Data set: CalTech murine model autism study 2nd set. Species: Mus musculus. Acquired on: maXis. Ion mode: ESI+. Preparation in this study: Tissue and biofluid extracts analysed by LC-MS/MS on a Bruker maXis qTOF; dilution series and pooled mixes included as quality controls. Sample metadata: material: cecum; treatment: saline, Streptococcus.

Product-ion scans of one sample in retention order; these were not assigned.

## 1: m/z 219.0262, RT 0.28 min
dominant, 60-100%: 219.0290
minor, 5-25%: 149.9931
trace, 0-5%: 82.9455; 86.0972; 91.9815; 104.1054; 132.0988; 134.0170; 178.0059; 183.1435; 205.2303

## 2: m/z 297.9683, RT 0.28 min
dominant, 60-100%: 229.9815
major, 25-60%: 230.9969; 297.9667
minor, 5-25%: 114.8962; 134.0164; 150.0154; 156.9632; 164.0097; 179.0013; 182.9143; 199.9770; 206.0553; 212.9746; 214.0071; 232.0269; 232.9238; 254.9421; 296.0551

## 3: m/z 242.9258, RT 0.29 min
dominant, 60-100%: 106.9506
major, 25-60%: 203.0574; 215.1733
minor, 5-25%: 84.0799; 96.9212; 108.9514; 123.0851; 125.0162; 156.9658; 171.1481; 174.9051; 176.0022; 184.0883; 185.9211; 204.0597; 214.7974; 216.1747

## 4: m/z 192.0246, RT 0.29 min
dominant, 60-100%: 192.0243
major, 25-60%: 122.9245
minor, 5-25%: 124.9230; 131.0062
trace, 0-5%: 78.9549; 122.8966; 133.1024; 147.0045; 174.0748; 175.0009

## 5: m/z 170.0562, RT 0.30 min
dominant, 60-100%: 170.0565
minor, 5-25%: 152.0319
trace, 0-5%: 107.9398; 110.9851; 128.1067; 134.0743

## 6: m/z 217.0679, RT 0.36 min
dominant, 60-100%: 217.0680
trace, 0-5%: 84.0806; 98.0987; 102.0641; 114.0583; 116.0741; 118.0832; 126.0908; 133.0665; 144.0374; 144.1029; 148.0626; 154.1197; 157.1003; 163.1009; 199.1093; 202.0984; 202.1495

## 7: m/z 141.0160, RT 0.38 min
dominant, 60-100%: 141.0161
major, 25-60%: 123.0554
minor, 5-25%: 122.0258
trace, 0-5%: 94.0486; 95.0610; 96.0446; 96.0802; 99.0071; 112.0410; 112.0868; 119.0757; 122.0616; 123.0060; 123.0331; 124.0390; 135.0522; 135.9045; 138.1383

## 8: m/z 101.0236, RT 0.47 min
dominant, 60-100%: 101.0237
trace, 0-5%: 83.0493; 84.0855

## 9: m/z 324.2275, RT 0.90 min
dominant, 60-100%: 236.1268; 324.2276
major, 25-60%: 137.0608; 146.0635
minor, 5-25%: 120.0846; 128.0518; 138.0638; 147.0645; 148.0791; 177.0703; 179.0687; 195.1138; 237.1325; 276.1321; 307.2007; 308.2017; 322.1564; 322.1754

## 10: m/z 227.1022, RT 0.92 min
dominant, 60-100%: 227.1055
major, 25-60%: 116.0727
minor, 5-25%: 84.0446; 110.0641; 127.0362; 133.0334; 141.0683; 147.0973; 148.1093; 158.0918; 180.0582; 180.1119; 200.1357; 204.9697; 208.1054; 209.0999; 216.9954; 223.7897

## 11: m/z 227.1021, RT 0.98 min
dominant, 60-100%: 133.0298; 165.0638
major, 25-60%: 110.0638; 117.9356; 122.0984; 139.0361; 155.0474; 177.8854; 179.0334; 180.1147; 187.1192; 195.0117; 208.0648; 208.1203; 210.0807; 210.1050; 211.1046; 224.0731

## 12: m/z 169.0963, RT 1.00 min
dominant, 60-100%: 169.0975
minor, 5-25%: 80.0096; 91.0046; 93.0427; 100.0793; 112.0421; 112.0745; 121.0370; 121.0777; 122.0641; 123.0415; 126.0531; 129.1088; 132.0424; 143.9742; 148.0296; 151.0889; 155.9946

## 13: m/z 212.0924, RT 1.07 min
dominant, 60-100%: 212.0959
minor, 5-25%: 85.0262; 87.0407; 110.0606; 120.0589; 134.0800; 136.0053; 137.0593; 140.0717; 152.0657; 166.0497; 166.0831; 178.1085; 180.0690; 184.0727; 191.0848; 195.1176; 204.1050

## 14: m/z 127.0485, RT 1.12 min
dominant, 60-100%: 80.9947; 82.0645; 84.9576; 109.0287; 110.0250
major, 25-60%: 92.1272

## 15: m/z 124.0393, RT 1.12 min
dominant, 60-100%: 124.0401
minor, 5-25%: 96.0782

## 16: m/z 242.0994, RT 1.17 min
dominant, 60-100%: 242.0975
major, 25-60%: 114.0645; 127.0473; 223.0577
minor, 5-25%: 84.0847; 111.0446; 132.0838; 140.0255; 158.0875; 159.0656; 176.0661; 191.0129; 195.0636; 196.0693; 199.0924; 209.1230; 224.0930; 226.0590

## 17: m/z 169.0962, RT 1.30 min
dominant, 60-100%: 169.0949
minor, 5-25%: 109.0693; 111.0581; 111.0823; 124.0735; 137.0240; 143.9941; 146.1068; 147.0618; 150.0555; 151.0874; 151.1026; 152.0919; 157.0163; 159.0221; 159.0585
trace, 0-5%: 154.1849

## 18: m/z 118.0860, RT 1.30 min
dominant, 60-100%: 118.0848
minor, 5-25%: 90.0191; 101.0097
trace, 0-5%: 101.0574

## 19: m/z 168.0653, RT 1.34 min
dominant, 60-100%: 168.0647
minor, 5-25%: 84.9568; 95.0607; 102.9730; 121.0146; 121.0718; 123.0950; 125.9866; 130.0845; 131.9525; 137.0700; 139.0598; 140.0714; 141.0865; 143.9965; 145.0839; 162.0094; 166.0680

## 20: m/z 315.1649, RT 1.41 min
dominant, 60-100%: 145.0858
major, 25-60%: 114.0666; 315.1653
minor, 5-25%: 116.0692; 155.0114; 263.1435; 281.0865; 299.0916; 313.0923; 313.1496
trace, 0-5%: 146.0914; 152.0723; 173.1275; 184.1227; 241.1080; 298.1307; 299.1414; 300.1703

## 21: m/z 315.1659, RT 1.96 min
dominant, 60-100%: 114.0662; 315.1654
major, 25-60%: 236.0917; 253.1180; 278.1018; 313.1409
minor, 5-25%: 166.0612; 208.0992; 210.1125; 235.1130; 250.1074; 254.1240; 260.0915; 277.1207; 279.1060; 296.1125; 299.1556; 313.1771

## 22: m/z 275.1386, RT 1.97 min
dominant, 60-100%: 275.1399
minor, 5-25%: 116.0705; 140.1208; 182.0793; 257.1494; 258.1110
trace, 0-5%: 86.1008; 119.0748; 120.0813; 132.0770; 146.1281; 156.1032; 176.1922; 189.1314; 200.1244; 202.0866; 255.1014; 256.1144

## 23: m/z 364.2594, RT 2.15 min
dominant, 60-100%: 206.1187; 364.2627
major, 25-60%: 362.2054
minor, 5-25%: 84.0834; 86.0965; 120.0792; 126.0889; 129.1021; 130.0859; 161.0679; 189.0893; 207.1155; 225.1368; 253.1579; 260.0961; 346.2412; 362.1277; 362.1602

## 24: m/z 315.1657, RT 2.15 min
dominant, 60-100%: 114.0667
minor, 5-25%: 98.0967; 123.0448; 149.0622; 156.0744; 166.0654; 167.0654; 172.0801; 177.0661; 242.1491; 270.1365; 296.1534; 296.1895; 297.1008; 298.1225; 313.1280; 313.1754; 313.2119

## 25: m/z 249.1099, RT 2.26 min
dominant, 60-100%: 249.1089
minor, 5-25%: 118.0830; 120.0822; 188.0710; 209.0926; 220.0993; 225.0835; 229.2010
trace, 0-5%: 86.0989; 114.0528; 120.0696; 144.0795; 146.0635; 159.0738; 172.0737; 192.1466; 202.0829; 215.1301

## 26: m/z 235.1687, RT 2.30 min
dominant, 60-100%: 133.0649; 145.0656; 162.0599; 171.0425; 175.1175; 188.0903; 189.0616
major, 25-60%: 87.1032; 121.1025; 135.1150; 143.0483; 148.0875; 156.0901; 176.1274; 206.0458; 210.1151; 218.1195; 221.1268

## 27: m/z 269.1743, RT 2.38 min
dominant, 60-100%: 269.1744
minor, 5-25%: 133.1024; 135.0784; 176.0661; 179.0507; 179.1154; 191.0757; 193.1208; 197.1205; 198.1236; 208.1427; 222.1209; 223.1682; 224.0949; 233.1552; 250.1493; 251.1652; 262.1310

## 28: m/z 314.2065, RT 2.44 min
dominant, 60-100%: 314.2071
major, 25-60%: 225.0761
minor, 5-25%: 130.0870; 144.0792; 154.0986; 157.1312; 167.0729; 172.1106; 179.0721; 185.1263; 188.0717; 251.0926; 269.1009; 312.1773
trace, 0-5%: 107.0525; 130.0684; 169.1329; 295.1768

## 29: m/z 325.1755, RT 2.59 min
dominant, 60-100%: 325.1785
major, 25-60%: 84.0808; 114.0651; 116.0712; 126.0926; 181.0960; 197.1302; 323.1457; 323.1974
minor, 5-25%: 133.1000; 136.0767; 156.0737; 159.1141; 211.1084; 243.1757; 306.1355; 307.2218; 323.1094

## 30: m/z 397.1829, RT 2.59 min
dominant, 60-100%: 234.1505
major, 25-60%: 84.0795; 395.1592; 395.1965; 395.2314; 397.1837
minor, 5-25%: 86.0984; 120.0808; 130.0867; 166.0833; 168.0485; 183.0849; 265.1262; 308.1736; 337.1299; 352.2229; 382.2259; 394.1997
